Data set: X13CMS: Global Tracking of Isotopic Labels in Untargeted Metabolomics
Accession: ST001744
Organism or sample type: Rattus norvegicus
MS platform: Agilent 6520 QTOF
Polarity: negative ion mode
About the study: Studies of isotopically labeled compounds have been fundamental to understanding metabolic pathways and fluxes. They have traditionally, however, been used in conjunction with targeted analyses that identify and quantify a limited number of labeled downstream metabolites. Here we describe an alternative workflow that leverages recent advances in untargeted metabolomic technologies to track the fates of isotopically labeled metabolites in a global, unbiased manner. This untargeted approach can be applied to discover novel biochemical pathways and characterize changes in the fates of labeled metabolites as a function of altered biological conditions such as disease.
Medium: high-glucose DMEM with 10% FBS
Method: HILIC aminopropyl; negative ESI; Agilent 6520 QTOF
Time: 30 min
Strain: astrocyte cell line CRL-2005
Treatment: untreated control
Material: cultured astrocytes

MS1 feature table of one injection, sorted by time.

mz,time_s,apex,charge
151.066,107,3.1e3,-
907.579,107,2.5e3,-
866.555,108,1.4e4,1
199.097,108,1.2e4,-
109.040,108,1.0e4,-
307.206,108,7.9e3,-
896.592,108,7.4e3,1
143.068,108,5.3e3,-
864.557,108,4.6e3,-
367.221,108,3.8e3,-
126.091,108,3.3e3,-
856.574,108,3.0e3,-
253.018,108,2.8e3,-
717.452,108,2.7e3,-
878.568,108,2.6e3,-
774.427,108,2.5e3,-
249.166,109,1.3e4,-
111.045,109,6.9e3,-
840.551,109,6.3e3,-
211.127,109,5.8e3,-
217.041,109,4.5e3,-
129.088,109,3.8e3,-
192.069,109,3.3e3,-
187.092,109,3.0e3,-
615.388,109,2.6e3,-
229.129,109,2.5e3,-
483.307,109,2.4e3,-
129.055,109,6.3e3,-
832.571,109,4.3e3,1
712.388,109,4.0e3,-
297.142,109,3.5e3,-
830.577,109,3.3e3,1
117.048,110,1.4e4,-
816.558,110,1.2e4,1
307.008,110,8.8e3,-
299.024,110,6.8e3,-
671.261,110,2.7e3,-
806.559,111,8.3e3,-
804.565,111,6.0e3,-
906.582,111,2.4e3,-
87.044,112,8.1e3,-
175.129,112,7.8e3,-
101.057,112,7.6e3,-
117.089,112,7.0e3,-
201.109,112,5.7e3,-
158.120,112,2.6e3,-
86.025,113,1.4e4,-
190.143,113,1.3e4,-
610.350,113,9.9e3,-
159.101,113,9.9e3,-
137.060,113,9.7e3,-
41.999,113,7.8e3,-
183.101,113,6.2e3,-
587.357,113,3.8e3,-
263.106,113,3.1e3,-
43.019,113,2.5e3,-
437.263,114,1.3e4,-
632.345,114,1.3e4,-
774.530,114,1.3e4,1
369.307,114,1.3e4,-
750.530,114,1.2e4,-
772.517,114,1.0e4,-
484.298,114,9.6e3,-
457.252,114,9.6e3,-
644.953,114,8.9e3,-
578.328,114,8.7e3,-
618.337,114,8.6e3,1
603.335,114,8.2e3,-
407.219,114,8.0e3,-
694.951,114,7.7e3,-
589.334,114,7.6e3,-
776.542,114,7.4e3,1
545.313,114,7.3e3,-
740.510,114,6.9e3,1
501.287,114,6.8e3,-
744.948,114,6.7e3,-
369.210,114,6.7e3,-
788.520,114,6.5e3,-
794.943,114,5.7e3,-
745.497,114,5.6e3,-
844.941,114,4.8e3,-
677.394,114,4.4e3,1
174.053,114,3.9e3,-
431.311,114,3.8e3,-
421.236,114,3.7e3,-
459.256,114,3.5e3,-
381.208,114,3.4e3,-
840.487,114,3.2e3,-
797.520,114,3.2e3,-
700.511,114,3.0e3,-
823.542,114,2.9e3,-
726.517,114,2.6e3,-
534.303,115,1.3e4,-
325.182,115,1.2e4,1
738.498,115,1.1e4,1
714.495,115,1.1e4,-
762.513,115,1.0e4,-
616.323,115,9.4e3,-
773.523,115,9.2e3,-
594.957,115,8.1e3,-
716.511,115,6.8e3,-
544.962,115,6.5e3,-
494.965,115,5.5e3,-
487.299,115,5.4e3,-
865.492,115,5.3e3,-
867.512,115,4.9e3,-
638.309,115,4.8e3,-
771.503,115,4.2e3,-
367.353,115,3.8e3,-
769.512,115,3.5e3,-
265.146,115,3.4e3,-
1050.624,115,3.2e3,-
845.559,115,3.1e3,-
514.319,116,1.0e4,1
78.968,116,8.7e3,-
311.164,116,8.5e3,-
532.302,116,5.4e3,-
531.291,116,4.8e3,-
706.395,116,4.4e3,-
842.531,116,3.7e3,-
732.402,116,3.5e3,-
868.542,116,3.2e3,-
696.334,116,3.0e3,-
734.406,116,2.8e3,-
241.214,117,8.4e3,-
379.246,117,6.2e3,-
339.217,117,5.5e3,-
489.279,117,5.0e3,-
344.979,117,4.2e3,-
267.230,117,2.9e3,-
1023.602,117,2.7e3,-
77.970,118,1.2e4,-
74.992,118,8.1e3,-
740.345,118,3.2e3,-
230.986,118,2.6e3,-
338.240,119,1.3e4,-
253.214,119,1.3e4,1
714.401,119,5.4e3,1
279.229,119,4.4e3,-
343.161,119,4.2e3,-
130.085,119,3.8e3,-
431.321,119,3.7e3,-
90.024,119,3.5e3,-
464.305,119,3.4e3,-
671.271,119,3.3e3,-
294.981,119,3.1e3,-
777.401,119,3.0e3,-
401.313,119,2.7e3,-
103.075,120,1.2e4,-
98.024,120,8.4e3,-
669.293,120,4.0e3,-
116.927,120,3.8e3,-
716.598,120,3.3e3,-
120.020,120,2.7e3,-
687.567,120,2.5e3,-
429.190,121,5.1e3,-
244.984,121,5.0e3,-
291.102,121,3.6e3,-
334.139,121,2.6e3,-
194.986,122,6.3e3,-
401.236,122,6.0e3,-
562.952,122,5.5e3,-
234.077,122,5.5e3,-
277.117,122,4.1e3,-
195.040,122,3.1e3,-
237.130,122,2.8e3,-
750.384,122,2.7e3,-
280.123,122,2.6e3,-
480.300,123,1.4e4,1
173.956,123,9.3e3,-
374.217,123,5.2e3,-
504.298,123,4.6e3,-
289.119,123,4.2e3,-
314.131,123,3.1e3,-
75.963,123,3.1e3,-
83.025,124,6.2e3,-
275.105,124,5.7e3,-
414.198,124,5.4e3,-
285.175,124,4.2e3,-
253.018,124,4.1e3,-
183.016,124,3.2e3,-
766.380,124,3.0e3,-
154.059,124,2.9e3,-
809.395,124,2.6e3,-
156.063,124,2.6e3,-
205.055,124,2.5e3,-
154.946,124,1.3e4,-
177.044,124,9.3e3,-
116.071,124,3.8e3,-
136.989,124,2.5e3,-
130.991,124,2.4e3,-
313.126,125,1.3e4,-
527.297,125,1.2e4,-
462.292,125,4.3e3,1
734.400,125,2.5e3,-
653.295,126,8.5e3,1
862.436,126,7.3e3,1
285.045,126,7.3e3,-
502.145,126,5.2e3,1
409.243,126,4.0e3,-
502.285,127,1.1e4,1
451.148,127,9.1e3,1
174.955,127,7.9e3,-
211.064,127,4.3e3,-
394.276,127,3.7e3,-
114.055,127,3.4e3,-
351.096,127,2.7e3,-
253.074,127,2.6e3,-
761.405,127,2.5e3,-
513.315,128,5.6e3,-
314.128,128,2.8e3,-
196.994,128,2.6e3,-
734.408,128,2.5e3,-
436.277,129,6.2e3,-
483.294,129,5.0e3,-
365.235,129,4.6e3,1
223.060,129,2.6e3,-
215.033,130,5.2e3,-
289.116,130,4.4e3,-
192.069,130,2.9e3,-
596.329,130,2.7e3,-
395.253,131,1.4e4,1
439.269,131,9.1e3,-
209.080,131,8.4e3,-
150.002,131,6.4e3,-
247.049,131,6.2e3,-
374.135,131,3.4e3,-
217.034,131,3.0e3,-
512.956,131,2.9e3,-
232.923,131,2.6e3,-
249.036,131,2.6e3,-
334.142,131,2.5e3,-
465.300,132,1.1e4,1
103.053,132,4.5e3,-
299.110,132,4.0e3,-
193.102,133,9.9e3,-
335.222,133,8.4e3,-
235.115,133,4.8e3,-
78.035,133,4.7e3,-
276.095,133,2.9e3,-
391.270,133,2.8e3,-
263.054,133,2.7e3,-
298.089,134,6.6e3,-
298.130,134,5.8e3,-
103.050,134,4.8e3,-
452.275,135,8.0e3,1
181.060,135,5.3e3,-
200.057,135,3.0e3,-
220.063,135,3.0e3,-
194.057,136,3.2e3,-
195.044,136,3.1e3,-
204.122,137,1.1e4,-
294.099,137,5.0e3,-
250.081,137,2.6e3,-
476.268,138,2.8e3,-
249.084,139,6.4e3,-
160.040,139,2.9e3,-
309.078,139,2.8e3,-
357.145,139,2.7e3,-
498.260,139,2.7e3,-
68.996,140,7.3e3,-
469.279,140,5.9e3,-
117.020,140,3.6e3,-
485.282,140,2.8e3,-
793.533,140,4.7e3,-
555.306,140,2.6e3,-
286.094,141,2.5e3,-
219.032,142,2.7e3,-
235.175,142,2.7e3,-
211.131,143,1.4e4,1
377.287,143,3.0e3,-
763.539,143,3.0e3,-
221.054,144,4.7e3,-
145.047,145,5.4e3,-
117.022,145,2.9e3,-
844.568,146,2.7e3,-
356.091,147,5.2e3,-
119.067,147,4.0e3,-
296.081,149,1.2e4,-
433.138,149,1.1e4,1
298.121,149,4.6e3,-
291.092,149,3.7e3,-
225.071,149,3.3e3,-
425.253,150,1.0e4,1
568.349,150,4.9e3,-
485.274,150,4.7e3,-
418.970,150,4.4e3,-
649.118,150,4.2e3,1
373.114,150,3.8e3,-
102.049,150,2.6e3,-
100.039,150,2.4e3,-
462.959,151,1.1e4,-
338.211,151,6.6e3,-
343.137,151,4.9e3,1
566.339,151,4.5e3,1
274.066,151,2.4e3,-
554.318,152,7.1e3,-
455.264,152,5.6e3,1
580.336,152,5.0e3,-
283.087,152,4.3e3,-
409.229,152,3.1e3,-
151.046,152,3.0e3,-
411.237,153,9.5e3,1
277.058,153,7.3e3,-
499.287,153,3.1e3,-
219.030,153,3.0e3,-
588.316,153,2.9e3,-
295.173,154,7.3e3,-
450.257,154,4.3e3,-
363.215,154,4.0e3,-
418.211,154,3.9e3,-
225.066,154,3.8e3,-
195.048,154,3.8e3,-
144.044,154,2.8e3,-
519.257,154,2.7e3,-
342.085,154,1.4e4,-
287.087,154,1.2e4,-
459.199,154,8.0e3,1
681.291,154,5.1e3,-
394.973,154,4.9e3,-
431.209,154,4.5e3,1
231.080,154,3.6e3,-
288.086,154,3.3e3,-
301.233,154,2.8e3,-
122.972,154,2.7e3,-
802.550,154,2.6e3,-
542.298,154,2.5e3,-
475.229,155,3.5e3,-
804.565,155,3.4e3,1
279.055,155,3.1e3,-
830.575,155,2.6e3,1
441.248,156,6.7e3,-
247.053,156,4.9e3,-
554.332,158,8.3e3,-
535.264,158,3.0e3,-
356.100,159,8.6e3,-
412.963,159,3.9e3,-
397.222,160,1.2e4,-
225.085,160,4.1e3,-
304.078,160,3.7e3,-
301.102,161,7.7e3,1
166.078,161,4.1e3,-
552.303,161,2.5e3,-
355.196,161,2.4e3,-
116.960,163,3.0e3,-
398.225,163,2.9e3,-
134.972,165,5.7e3,-
357.148,165,3.1e3,-
136.989,166,2.7e3,-
349.199,167,3.1e3,-
581.287,168,3.0e3,-
417.207,169,1.4e4,1
194.937,170,2.7e3,-
551.265,171,3.1e3,-
602.336,171,2.5e3,-
395.267,173,3.8e3,-
420.318,173,2.5e3,-
103.016,174,6.8e3,-
582.357,174,5.6e3,1
580.352,174,4.7e3,-
698.292,174,3.6e3,1
445.191,174,3.1e3,1
818.573,175,1.1e4,1
695.304,175,9.7e3,1
844.592,175,7.3e3,1
791.547,175,4.6e3,-
342.196,175,3.0e3,-
842.567,175,3.0e3,1
868.579,175,2.7e3,1
211.059,176,7.7e3,-
816.564,176,6.0e3,1
282.109,177,3.0e3,-
344.980,177,2.5e3,-
465.284,178,9.1e3,-
295.158,178,6.5e3,-
176.982,178,4.2e3,-
403.191,178,3.3e3,-
547.254,179,2.8e3,1
493.232,183,4.3e3,1
567.270,183,3.4e3,1
466.286,184,3.1e3,-
553.262,184,8.4e3,-
537.248,184,3.9e3,-
479.224,185,6.0e3,1
335.186,185,4.1e3,-
533.237,186,6.4e3,1
404.149,186,5.2e3,1
297.138,186,5.0e3,-
287.091,187,7.1e3,-
375.128,187,3.1e3,-
117.021,188,3.0e3,-
511.242,188,2.8e3,1
195.069,189,4.7e3,-
305.097,190,3.2e3,-
246.080,190,2.5e3,-
571.264,191,3.3e3,1
174.041,191,2.9e3,-
305.211,191,2.5e3,-
409.169,192,2.8e3,-
135.029,193,6.3e3,-
